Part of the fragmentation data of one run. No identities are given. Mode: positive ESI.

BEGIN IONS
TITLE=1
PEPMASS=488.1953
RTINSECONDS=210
100.1120 24
131.0842 9
134.0950 9
152.0528 9
178.0678 26
206.0604 15
218.0602 12
224.1530 9
238.1784 12
246.0928 11
258.1260 17
265.1032 17
268.1096 10
328.1382 13
424.2280 10
435.2345 10
473.2444 100
474.2430 18
END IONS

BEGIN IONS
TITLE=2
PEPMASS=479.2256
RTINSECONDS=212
141.0686 8
159.1129 12
161.1115 6
172.1687 8
199.1102 8
276.1408 12
284.1678 7
289.0503 6
315.1909 7
347.2173 22
363.1046 6
365.2274 6
395.1987 8
459.2243 10
461.2638 7
477.2365 8
477.2596 15
479.2246 100
END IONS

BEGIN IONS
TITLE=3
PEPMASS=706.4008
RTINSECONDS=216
100.1123 61
101.1155 7
131.0840 7
137.0942 7
244.1337 19
331.1906 7
347.2242 6
376.2296 6
377.1776 5
396.2425 8
398.2296 68
399.2301 18
400.2431 72
401.2490 13
405.2099 7
536.3174 6
704.3271 6
706.4017 100
END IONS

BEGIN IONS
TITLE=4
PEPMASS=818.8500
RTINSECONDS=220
240.9736 11
242.9701 22
292.8804 50
294.8786 100
295.8808 11
296.8765 43
319.8811 8
321.8871 15
323.8842 10
330.8610 14
332.8579 24
334.8587 14
444.9363 9
446.9363 14
477.9594 35
479.9568 76
480.9628 15
481.9564 39
END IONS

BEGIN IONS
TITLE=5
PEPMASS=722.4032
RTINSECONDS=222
99.0430 16
111.0442 8
113.0595 7
143.0700 25
175.0957 57
176.0999 7
222.1484 20
311.1839 8
332.1819 9
360.2122 8
378.2254 33
390.2216 7
396.2376 88
397.2413 23
548.3124 14
552.3153 100
553.3182 25
722.4011 29
END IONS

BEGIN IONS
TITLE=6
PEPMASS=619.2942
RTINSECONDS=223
134.0967 96
137.0932 17
165.0911 24
183.1001 19
188.0508 17
244.1323 15
366.1639 21
393.9706 12
413.9836 13
415.2216 100
416.2251 27
417.2284 12
455.9861 16
475.9943 24
477.9887 12
540.0136 21
558.0115 27
619.3021 11
END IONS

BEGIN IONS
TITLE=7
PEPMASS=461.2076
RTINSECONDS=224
105.0689 8
113.0604 5
125.0592 6
145.0985 5
152.0539 7
167.1066 6
191.1225 4
219.9987 6
253.1016 4
261.0292 6
261.1970 5
297.1756 7
314.1558 6
329.2157 4
347.2256 9
432.2698 5
459.2622 7
461.2083 100
END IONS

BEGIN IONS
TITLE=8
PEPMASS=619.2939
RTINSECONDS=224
134.0971 71
135.1000 9
165.0896 19
183.0993 10
188.0516 15
208.1329 10
244.1319 13
331.9566 10
366.1620 9
393.9639 7
415.2215 100
416.2260 21
417.2334 8
475.9939 8
477.9853 9
540.0057 22
558.0193 10
619.2954 17
END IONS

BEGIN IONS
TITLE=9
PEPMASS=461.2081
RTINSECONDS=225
105.0690 9
107.0809 9
171.1163 7
175.1095 7
192.0912 5
199.1167 7
204.1117 5
227.1800 9
237.1642 5
285.2124 7
291.1963 7
295.2017 7
313.2151 7
347.2222 6
432.2748 7
459.2637 12
459.3374 5
461.2081 100
END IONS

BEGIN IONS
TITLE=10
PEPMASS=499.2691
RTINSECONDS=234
107.0820 1
160.1188 2
165.1252 2
173.0956 2
178.0746 1
183.0880 1
223.1514 1
273.1993 2
275.1233 2
279.1916 2
283.1666 1
320.2166 2
334.2356 2
365.1335 2
390.2597 2
401.1425 3
497.2863 2
499.2682 100
END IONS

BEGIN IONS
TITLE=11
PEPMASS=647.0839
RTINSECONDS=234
222.0198 23
333.2029 15
335.2135 9
352.0381 8
355.1864 16
357.2018 12
368.0874 11
370.1723 10
410.0792 56
411.0816 25
412.0764 21
586.1730 9
587.1602 9
609.1097 26
611.1064 19
612.1129 8
645.0850 100
647.0836 62
END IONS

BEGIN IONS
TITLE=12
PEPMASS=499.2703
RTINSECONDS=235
119.0867 2
125.0601 2
147.1188 1
155.0721 3
170.1165 1
211.1377 1
215.1737 1
225.1335 1
249.1110 1
253.1413 1
269.2040 1
345.2109 2
376.2370 1
383.1992 2
401.1482 1
496.2993 1
497.3043 1
499.2702 100
END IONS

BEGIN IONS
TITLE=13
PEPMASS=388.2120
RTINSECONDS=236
121.1052 2
129.0688 2
143.0914 2
155.0846 2
160.0798 3
173.0775 19
174.0785 2
187.1126 6
199.0950 13
216.1427 5
217.1476 2
252.2290 2
275.1990 4
276.1984 2
277.2075 2
346.2298 2
372.1951 2
388.2130 100
END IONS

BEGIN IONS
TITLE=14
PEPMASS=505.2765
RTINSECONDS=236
105.0684 4
139.0370 5
168.0913 4
255.1206 6
275.2010 4
339.1270 5
341.1593 8
347.2244 4
353.1525 5
354.1616 4
358.3051 4
369.2000 4
428.2366 4
475.2390 4
487.2624 4
503.2502 4
503.3236 5
505.2773 100
END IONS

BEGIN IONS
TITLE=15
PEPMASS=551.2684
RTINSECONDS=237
131.0869 4
134.0956 11
158.1171 30
186.1121 100
187.1169 15
188.1168 5
235.0441 4
265.1912 5
311.1983 11
333.1979 4
347.1967 55
348.1997 18
349.1989 6
366.1619 7
549.2512 5
549.3320 6
549.3897 4
551.2635 5
END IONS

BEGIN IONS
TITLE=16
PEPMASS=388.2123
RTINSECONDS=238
143.0876 3
149.0247 6
157.1087 3
173.0787 17
175.1099 4
187.1093 7
195.1426 7
199.0946 6
206.0901 2
208.0676 2
216.1412 9
276.2003 4
277.2145 5
292.1665 4
310.1743 2
331.1518 3
372.2014 2
388.2128 100
END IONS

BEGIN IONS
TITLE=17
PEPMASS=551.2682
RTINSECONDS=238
120.0843 3
133.0961 3
134.0953 12
145.1016 3
149.0990 3
158.1173 26
159.1200 5
186.1123 100
187.1171 7
188.0505 5
197.1341 3
299.1564 3
335.2180 3
347.1956 58
348.1991 16
549.3049 3
549.3552 3
551.2708 3
END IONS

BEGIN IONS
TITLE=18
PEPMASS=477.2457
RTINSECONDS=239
159.1155 6
160.1304 8
163.1083 8
249.1111 10
251.1613 10
253.1394 10
305.1931 8
312.2069 10
315.1971 6
319.1869 11
347.2230 24
365.2351 6
370.7229 7
372.1700 7
374.1965 5
459.2728 12
474.2870 6
477.2437 100
END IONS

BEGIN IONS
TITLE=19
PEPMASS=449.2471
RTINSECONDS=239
113.0604 9
143.0821 4
149.0902 4
155.0841 6
168.0786 6
186.1102 5
221.1913 15
242.1470 5
289.1841 6
305.2470 7
320.2217 5
336.2227 5
338.2306 9
347.2215 7
369.2462 5
416.2787 7
447.2043 4
449.2492 100
END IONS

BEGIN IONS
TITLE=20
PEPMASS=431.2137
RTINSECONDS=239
107.0860 4
119.0843 22
135.0805 11
150.1202 6
155.0702 4
161.0970 5
209.1552 4
216.1479 9
249.1452 6
282.1341 4
287.2349 4
398.2309 4
401.1645 11
415.2011 6
429.2362 7
431.2150 100
END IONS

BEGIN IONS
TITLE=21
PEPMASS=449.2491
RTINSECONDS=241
113.0597 7
147.1151 12
156.0738 6
161.1316 9
199.1429 6
221.1870 8
242.1501 5
283.1714 6
305.2436 11
311.1956 6
315.1950 6
317.2118 7
338.2332 9
347.2179 21
416.2708 7
417.2895 6
418.2839 7
449.2490 100
END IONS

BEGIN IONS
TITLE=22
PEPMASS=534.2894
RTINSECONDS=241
105.0687 7
129.0543 10
133.1008 8
140.0523 7
152.0522 8
178.0684 7
232.1223 9
234.1551 8
260.1452 8
309.1772 7
325.1834 9
346.2193 42
347.2237 12
372.3242 12
390.3283 7
532.2802 8
532.3368 8
534.2856 100
END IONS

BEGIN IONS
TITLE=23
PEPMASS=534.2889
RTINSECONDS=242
91.0511 7
117.0705 8
129.0560 13
131.0836 9
133.0998 13
145.1054 8
189.0755 17
266.2021 9
328.2082 10
329.2125 8
346.2174 38
347.2234 19
354.3187 7
372.3263 14
390.3405 13
483.1301 9
502.3747 8
534.2886 100
END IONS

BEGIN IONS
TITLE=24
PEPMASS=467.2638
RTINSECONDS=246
109.0651 6
111.0406 6
135.0803 6
137.0599 15
141.0546 19
187.1478 5
231.1736 8
243.0880 6
277.1788 100
278.1817 30
280.1424 5
295.1858 14
296.2000 5
435.2364 27
436.2411 9
465.1973 5
465.3702 5
467.2649 45
END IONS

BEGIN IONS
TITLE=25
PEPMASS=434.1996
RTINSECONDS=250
113.0591 6
116.0523 14
119.0878 9
129.0670 8
131.0827 6
133.0995 9
153.0896 6
197.0406 7
217.1076 11
261.0759 25
262.0877 11
287.2517 6
290.2621 6
357.2022 19
359.2150 11
431.2175 6
432.2268 15
434.1988 100
END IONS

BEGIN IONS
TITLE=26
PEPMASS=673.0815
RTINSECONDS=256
172.0060 9
182.0255 5
200.0371 6
235.9982 4
366.0539 7
368.0493 5
424.0949 62
425.0972 11
426.0935 16
593.1125 5
637.1048 53
638.1060 19
639.1008 21
640.1013 6
653.0958 11
654.0995 7
671.3381 4
673.0825 100
END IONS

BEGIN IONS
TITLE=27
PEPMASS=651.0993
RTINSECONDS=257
121.1024 7
153.9953 27
172.0064 100
173.0076 8
182.0271 64
184.0082 7
200.0362 46
214.0161 17
315.1916 10
335.0181 6
353.0228 6
357.2046 37
358.2068 11
359.2182 29
360.2180 7
361.2359 8
413.0466 12
651.0989 67
END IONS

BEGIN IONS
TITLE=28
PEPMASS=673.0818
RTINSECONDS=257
172.0079 15
182.0260 12
200.0357 7
349.1982 6
366.0552 16
367.0583 7
388.1182 6
424.0945 77
425.0960 14
426.0916 31
637.1034 100
638.1083 27
639.1027 35
640.1069 10
653.0984 26
654.0961 11
655.1002 6
673.0817 80
END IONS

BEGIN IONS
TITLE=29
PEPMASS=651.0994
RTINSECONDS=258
153.9937 30
164.0177 9
172.0052 100
182.0267 87
183.0276 9
200.0358 72
201.0390 9
214.0145 18
315.1928 8
329.1297 8
353.0202 12
357.2037 41
358.2070 10
359.2188 34
395.0356 12
413.0477 20
593.0659 11
651.0972 93
END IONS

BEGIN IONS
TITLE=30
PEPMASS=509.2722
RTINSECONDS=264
105.0707 7
151.1100 6
182.1528 10
243.0448 14
262.2161 6
283.0786 98
284.0833 13
294.2383 7
301.0849 6
358.3103 13
376.3220 13
472.3804 15
473.3810 8
490.3882 6
491.2634 6
493.2693 6
507.2559 76
509.2726 100
END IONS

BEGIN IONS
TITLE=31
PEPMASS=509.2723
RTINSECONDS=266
129.0906 7
147.0998 8
157.0473 8
182.1550 14
188.0489 10
212.0274 8
243.0472 7
255.0828 13
261.1717 9
283.0779 58
284.0813 11
284.1294 8
311.0954 8
376.3226 12
490.3798 9
491.2623 11
507.2567 87
509.2715 100
END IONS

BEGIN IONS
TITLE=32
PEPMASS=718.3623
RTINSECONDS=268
140.1067 4
157.1022 2
158.1175 2
168.1023 23
169.1053 2
186.1126 100
187.1156 10
216.1056 2
325.2144 4
347.2254 2
353.2046 5
360.2173 5
486.2883 2
514.2922 34
515.2933 10
714.3352 2
716.2853 2
718.3634 20
END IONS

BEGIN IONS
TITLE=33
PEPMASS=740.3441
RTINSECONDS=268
168.1002 3
169.1033 5
173.0955 4
208.0902 4
247.1255 4
275.1985 3
333.1918 3
377.2419 3
508.2740 7
541.2292 3
555.2393 15
556.2415 9
573.2441 5
655.3420 4
737.4135 4
740.3466 100
END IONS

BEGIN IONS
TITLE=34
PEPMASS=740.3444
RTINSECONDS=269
164.1036 2
167.0785 3
209.0995 4
323.1729 3
347.2181 2
357.1128 3
381.1380 2
383.2189 3
393.2010 4
474.2015 4
474.2608 4
508.2847 7
509.2710 4
555.2413 9
556.2406 6
573.2548 2
574.2522 3
740.3428 100
END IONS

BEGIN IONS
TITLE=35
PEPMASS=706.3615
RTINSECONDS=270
114.0920 13
128.1063 3
142.0856 51
143.0906 4
156.1021 10
182.1178 6
216.1013 13
256.1531 28
341.2062 100
342.2097 29
343.2075 5
502.2904 51
502.3562 5
503.2902 20
504.3011 5
702.3196 14
703.3152 12
706.3574 4
END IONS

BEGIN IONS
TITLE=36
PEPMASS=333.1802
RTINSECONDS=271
135.0803 8
143.0847 6
148.1059 5
159.1161 5
171.1098 5
173.0990 6
179.0940 5
179.9627 5
245.1161 9
253.2107 8
256.1664 100
257.1686 32
273.2203 10
274.1744 11
290.2116 5
301.2111 5
317.2086 8
331.1850 13
END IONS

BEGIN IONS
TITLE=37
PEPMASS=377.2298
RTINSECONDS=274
119.0848 5
155.0714 5
159.1168 8
255.2130 6
301.1557 7
359.2202 9
375.2489 9
377.2297 100
END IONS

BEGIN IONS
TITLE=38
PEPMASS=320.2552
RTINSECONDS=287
105.0713 6
129.0656 6
143.0876 6
147.0782 6
149.0929 5
161.0993 5
179.1086 9
180.9871 14
200.1097 6
240.9928 7
283.2039 6
301.2148 11
318.2173 5
320.2553 100
END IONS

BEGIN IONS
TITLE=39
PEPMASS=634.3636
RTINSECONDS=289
138.0562 10
142.0821 5
147.1129 9
176.1429 18
177.1481 13
178.0880 13
181.1069 13
185.0735 7
210.1422 9
220.1334 100
221.1352 26
314.1765 6
347.2171 8
415.2344 8
632.3491 6
634.3683 26
END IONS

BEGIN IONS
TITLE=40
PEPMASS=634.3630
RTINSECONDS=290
132.0795 6
133.0888 11
138.0529 14
139.0575 6
147.1173 4
150.0917 5
175.1113 9
176.1424 25
177.1463 5
178.0843 11
181.1106 5
185.0744 10
192.1375 4
220.1323 100
221.1358 25
415.2350 5
631.3628 4
634.3628 21
END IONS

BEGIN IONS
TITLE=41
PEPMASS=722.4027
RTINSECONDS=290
111.0786 12
125.0576 13
137.0931 8
165.0903 9
168.1004 10
169.1048 8
186.1109 21
221.1457 10
250.1401 12
251.1429 8
378.2250 23
515.3013 8
548.3161 21
552.3150 100
553.3177 33
554.3151 10
718.3338 8
722.4011 10
END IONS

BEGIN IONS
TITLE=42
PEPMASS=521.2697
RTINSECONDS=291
117.0682 9
119.0487 8
131.0490 94
132.0524 14
147.0432 9
155.0710 6
188.0513 7
279.0982 13
280.0976 9
347.2209 11
365.6638 8
392.1849 49
393.1854 13
437.2509 8
502.2901 6
505.2682 52
506.2671 32
521.2696 100
END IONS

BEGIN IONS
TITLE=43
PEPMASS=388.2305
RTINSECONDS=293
115.0531 9
117.0654 7
145.1032 10
147.1202 5
149.0208 9
151.0574 5
161.1288 5
166.0753 7
178.0676 6
204.0822 7
295.2015 7
311.2250 6
313.2101 6
328.2049 10
331.1934 10
358.1759 8
359.1980 20
388.2315 100
END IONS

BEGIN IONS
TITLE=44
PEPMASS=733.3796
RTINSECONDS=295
145.1018 4
154.1204 4
156.1021 5
168.1019 14
197.0947 5
200.1276 100
201.1298 17
347.2177 4
369.2063 4
500.3138 3
528.3063 26
529.3116 9
557.2430 3
602.3085 4
729.3457 24
730.3475 27
731.3419 10
733.3843 9
END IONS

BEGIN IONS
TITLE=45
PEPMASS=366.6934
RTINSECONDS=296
134.0960 44
154.1221 28
155.1253 6
158.1174 8
168.1001 11
170.1170 12
184.1103 7
188.0516 41
189.0542 11
200.1279 100
201.1301 8
205.0786 21
240.1619 10
265.1556 9
315.1942 7
347.2234 11
364.2427 7
366.6922 11
END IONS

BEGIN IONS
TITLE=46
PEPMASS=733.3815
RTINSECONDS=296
128.1064 10
140.1050 6
156.1044 4
168.1019 12
200.1282 100
201.1311 14
235.1653 5
467.2875 6
528.3037 28
529.3094 14
557.2360 5
601.3010 13
602.3113 6
603.2960 6
729.3442 14
730.3468 14
731.3816 13
733.3859 12
END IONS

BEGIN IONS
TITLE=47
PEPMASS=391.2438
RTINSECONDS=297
105.0708 4
131.0490 15
149.0239 13
279.0989 13
280.1051 4
293.1366 4
313.1767 5
324.1358 6
374.2141 8
375.2185 6
389.2422 5
391.2445 100
END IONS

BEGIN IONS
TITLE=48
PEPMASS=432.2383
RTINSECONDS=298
121.0648 3
123.0804 2
129.0534 2
132.0827 2
134.0587 3
135.0802 4
149.0835 9
150.0828 2
161.0956 4
164.1069 100
165.1100 14
233.1197 2
274.1430 34
275.1479 7
292.1557 3
404.2426 19
405.2454 5
432.2375 19
END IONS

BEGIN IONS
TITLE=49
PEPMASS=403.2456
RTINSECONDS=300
121.1011 3
153.0560 3
194.1102 3
297.2961 11
298.2973 5
374.2141 5
400.3701 3
401.2827 5
403.2458 100
END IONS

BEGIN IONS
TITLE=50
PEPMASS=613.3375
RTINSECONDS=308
115.0723 3
149.0943 2
189.0922 3
318.2329 2
500.2563 2
611.3463 2
613.3372 100
END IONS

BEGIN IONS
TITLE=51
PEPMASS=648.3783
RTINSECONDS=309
93.0706 4
138.0566 6
176.1432 22
177.1436 8
178.0850 6
181.1097 11
220.1320 100
221.1347 30
318.2305 4
347.2149 5
358.2041 7
429.2502 6
645.3495 4
645.3962 5
646.3005 4
646.3701 4
648.3775 26
END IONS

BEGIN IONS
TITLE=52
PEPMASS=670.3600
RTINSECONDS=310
122.0972 9
137.0964 5
138.0558 7
161.0855 5
165.0878 4
177.0942 5
186.1264 6
230.1166 12
231.1239 9
249.1559 7
337.0919 6
347.2266 16
488.2615 4
583.3139 5
667.3782 4
670.3596 100
END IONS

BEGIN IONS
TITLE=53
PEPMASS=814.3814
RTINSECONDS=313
233.1345 4
387.1078 6
473.2011 11
555.2415 9
573.2519 16
574.2584 7
575.2471 7
686.3299 7
811.4388 6
814.3812 100
END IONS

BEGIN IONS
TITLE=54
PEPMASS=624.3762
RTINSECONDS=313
154.0859 17
182.1195 8
196.1323 66
197.1372 13
267.9448 7
290.9242 13
331.9553 7
332.9370 9
347.2157 7
393.9670 7
415.9752 7
429.2543 8
475.9854 7
477.9891 10
540.0034 12
622.0283 100
622.3992 8
624.3800 12
END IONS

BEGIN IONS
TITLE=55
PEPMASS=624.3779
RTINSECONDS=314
154.0831 14
196.1318 92
197.1359 18
287.9457 6
290.9268 6
331.9517 6
333.9540 7
413.9778 9
415.9721 5
455.9817 8
475.9944 8
477.9854 7
540.0105 15
558.0195 9
602.0145 5
605.3546 5
622.0291 100
624.3746 20
END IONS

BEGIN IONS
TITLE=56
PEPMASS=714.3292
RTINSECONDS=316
147.1149 5
211.1482 5
229.1088 5
282.1266 3
295.1656 4
321.1862 5
347.2199 12
348.2238 6
388.1522 4
469.1628 22
470.1680 9
471.1566 4
541.2268 4
555.2381 9
556.2381 6
563.2463 5
714.3289 100
END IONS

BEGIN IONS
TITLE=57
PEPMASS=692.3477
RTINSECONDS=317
114.0914 10
134.0953 11
135.0976 6
142.0865 38
143.0904 6
153.0497 5
156.1019 16
168.1043 5
242.1372 7
256.1551 38
257.1597 10
299.1953 11
327.1920 16
328.1965 6
366.1638 8
488.2764 100
489.2785 29
692.3406 10
END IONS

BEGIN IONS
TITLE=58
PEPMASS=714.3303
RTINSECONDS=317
139.0707 4
296.1818 5
315.1909 5
318.2491 5
347.2196 21
347.2664 6
348.2227 6
469.1632 21
470.1613 9
482.2512 7
485.1571 7
541.2275 5
555.2340 8
556.2390 7
630.3151 4
712.3865 5
712.4229 5
714.3309 100
END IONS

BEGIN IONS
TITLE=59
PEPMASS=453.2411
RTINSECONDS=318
105.0700 7
107.0834 6
109.1034 6
129.9961 9
179.0272 17
197.0372 100
198.0240 11
198.0366 13
199.0297 5
223.0153 9
241.0274 12
258.1634 5
337.1877 4
403.1998 7
421.2170 78
422.2180 23
423.2135 12
453.2394 11
END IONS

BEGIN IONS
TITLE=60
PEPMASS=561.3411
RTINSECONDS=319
105.0668 5
133.1018 5
147.1164 13
153.0532 4
164.1066 30
165.1110 7
193.1219 4
233.1140 4
255.1736 5
274.1425 10
315.1932 14
347.2208 100
348.2233 15
404.2453 6
432.2375 30
433.2422 6
545.3188 11
561.3362 4
END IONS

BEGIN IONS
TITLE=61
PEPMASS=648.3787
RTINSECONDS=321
132.0813 3
133.0861 2
138.0552 8
176.1433 24
177.1454 4
178.0862 4
181.1078 8
185.0746 4
187.0698 1
220.1330 100
221.1358 14
222.1392 4
224.1269 2
238.1463 2
339.2520 1
429.2509 5
430.2560 2
648.3749 21
END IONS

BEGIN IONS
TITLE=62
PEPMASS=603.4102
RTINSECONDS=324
119.0487 18
121.0648 15
133.0854 40
165.0917 18
177.1110 40
209.1181 18
221.1345 27
233.1882 32
234.1944 21
265.1604 27
277.2151 54
278.2169 26
321.2383 37
353.2162 17
359.2108 20
491.2816 32
559.3855 18
603.4097 100
END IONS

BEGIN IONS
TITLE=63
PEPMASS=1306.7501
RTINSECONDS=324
176.1435 3
548.1857 3
637.4000 8
638.4034 4
648.3760 5
649.3716 3
655.4159 5
659.3774 100
660.3803 39
661.3835 9
669.3481 2
670.3594 98
671.3610 37
672.3640 15
672.4303 3
673.3543 3
675.3470 10
1306.7477 3
END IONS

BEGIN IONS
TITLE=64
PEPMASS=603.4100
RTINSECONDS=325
121.0649 21
131.0698 17
133.0851 26
165.0916 11
177.1118 41
209.1202 15
221.1392 23
233.1883 29
253.1408 13
255.1656 10
259.2032 11
277.2149 54
278.2186 11
321.2427 14
343.2202 10
491.2852 46
492.2892 15
603.4103 100
END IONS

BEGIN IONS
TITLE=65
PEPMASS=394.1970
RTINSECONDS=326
92.0604 3
105.0684 7
114.0380 5
117.0707 6
119.0229 4
131.0508 9
131.0854 3
134.0948 4
140.0505 4
145.1026 4
152.0527 6
166.0694 7
172.1140 4
260.1436 3
281.1117 3
358.1805 4
376.2323 4
394.1965 100
END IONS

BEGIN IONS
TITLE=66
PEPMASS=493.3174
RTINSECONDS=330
111.0419 1
127.0370 3
142.0608 1
155.0686 3
156.0744 1
171.0634 4
199.0938 1
200.1018 1
215.0880 1
230.1132 1
243.1201 2
259.1155 1
287.1451 1
381.1896 3
382.1914 1
421.2189 1
422.2233 1
493.3177 100
END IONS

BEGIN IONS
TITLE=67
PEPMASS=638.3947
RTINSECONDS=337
145.0998 4
154.0853 29
172.0865 5
183.1490 9
185.0728 8
186.1454 5
196.1331 100
197.1339 16
198.1326 6
229.1531 6
312.2050 9
343.2263 4
361.2349 9
443.2715 5
581.2740 7
635.3178 14
636.3145 11
638.3949 39
END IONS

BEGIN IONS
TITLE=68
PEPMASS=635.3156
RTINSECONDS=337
107.0851 7
133.1023 6
134.0978 7
135.1159 5
154.0865 15
185.0764 13
196.1325 100
197.1372 11
201.0889 6
209.1340 6
227.1283 11
261.1484 5
283.2071 12
311.2001 29
361.2337 9
371.2210 12
405.2593 5
635.3145 16
END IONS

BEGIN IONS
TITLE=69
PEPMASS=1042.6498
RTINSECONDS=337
196.1317 3
197.1347 2
361.2280 2
405.2612 100
406.2649 23
407.2669 6
581.2773 1
638.3994 1
639.4019 1
640.3866 1
659.3798 3
660.3757 39
661.3768 14
662.3796 4
663.3714 2
1042.6497 1
END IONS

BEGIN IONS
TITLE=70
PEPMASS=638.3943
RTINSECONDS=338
134.0969 4
154.0858 15
185.0749 8
186.1462 5
196.1334 100
197.1349 17
214.1446 4
220.1689 5
283.2035 6
311.1994 7
329.2059 4
361.2345 5
398.2716 3
443.2669 10
576.2964 4
635.3317 5
636.3123 6
638.3949 25
END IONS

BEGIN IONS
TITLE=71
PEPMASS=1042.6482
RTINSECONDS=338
196.1320 1
197.1373 2
220.1329 2
271.1530 1
359.1693 1
405.2613 100
406.2635 27
407.2697 5
638.3864 1
639.3997 2
659.3751 3
660.3757 29
661.3777 13
662.3831 5
END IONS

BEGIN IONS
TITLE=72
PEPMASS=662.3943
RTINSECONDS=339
132.0800 3
133.0880 6
138.0546 6
150.0923 2
176.1434 24
177.1472 3
178.0887 3
181.1105 8
185.0737 8
192.1407 3
210.1496 3
220.1337 100
221.1356 15
222.1374 3
238.1422 2
443.2727 4
660.3775 5
662.3911 26
END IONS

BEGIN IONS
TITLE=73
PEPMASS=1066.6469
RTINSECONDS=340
220.1330 3
405.2612 100
406.2638 25
407.2667 4
662.3907 1
684.3764 27
685.3788 13
686.3771 3
687.3831 1
END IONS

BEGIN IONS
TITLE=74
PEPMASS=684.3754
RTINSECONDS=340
135.0791 4
161.0926 3
165.1266 4
229.0813 4
361.2319 3
371.1657 4
419.2487 3
511.2632 2
585.3043 2
592.3527 3
668.4249 3
673.3121 3
681.3760 4
682.3870 2
684.3764 100
END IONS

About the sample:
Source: Cyanobacteria
MS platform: maXis
Data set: Cyanobacteria Plate 32 33 34
Tags: cyanobacterial extracts
Accession: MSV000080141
